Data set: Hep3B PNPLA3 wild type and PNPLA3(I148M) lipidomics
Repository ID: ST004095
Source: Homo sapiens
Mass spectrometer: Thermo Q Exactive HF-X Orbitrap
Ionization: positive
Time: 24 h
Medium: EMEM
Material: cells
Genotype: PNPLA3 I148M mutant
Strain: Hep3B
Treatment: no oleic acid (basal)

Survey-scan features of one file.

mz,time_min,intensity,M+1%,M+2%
665.5993,10.75,1.0e6,-,-
201.8896,10.75,9.0e5,-,-
716.5562,10.75,8.1e5,-,-
1409.1064,10.76,3.0e6,78,57
1638.1469,10.76,2.5e6,115,69
201.6384,10.76,1.4e6,-,-
1450.0869,10.76,1.3e6,70,-
657.5919,10.76,1.0e6,-,-
760.6284,10.78,5.5e6,-,-
798.5280,10.78,3.3e6,-,-
1462.0831,10.78,1.6e6,90,-
1544.2118,10.78,1.0e6,89,-
806.9831,10.78,9.3e5,-,-
214.3838,10.80,2.0e6,-,-
1445.1806,10.80,1.2e6,-,-
723.6001,10.80,1.2e6,-,-
227.0702,10.80,9.2e5,-,-
854.5665,10.82,5.9e6,53,-
737.6396,10.82,5.6e6,-,-
858.5990,10.82,5.4e6,49,14
744.4956,10.82,4.0e6,51,-
707.5990,10.82,3.8e6,-,-
707.4681,10.82,2.6e6,-,-
761.6309,10.82,2.0e6,-,-
706.8770,10.82,1.4e6,-,-
712.5452,10.82,1.2e6,-,-
1424.0652,10.82,1.0e6,-,-
791.5775,10.82,8.5e5,-,-
732.8134,10.82,7.8e5,-,-
1538.1147,10.84,6.8e6,93,-
701.0809,10.84,5.1e6,-,-
712.0601,10.84,5.1e6,-,-
722.5527,10.84,2.6e6,53,-
713.0733,10.84,2.2e6,-,-
702.0720,10.84,2.0e6,-,-
706.1958,10.84,1.3e6,-,-
1541.1295,10.84,1.3e6,-,-
706.8961,10.84,1.2e6,-,-
825.6100,10.84,7.9e5,-,-
1570.0826,10.85,3.2e6,112,-
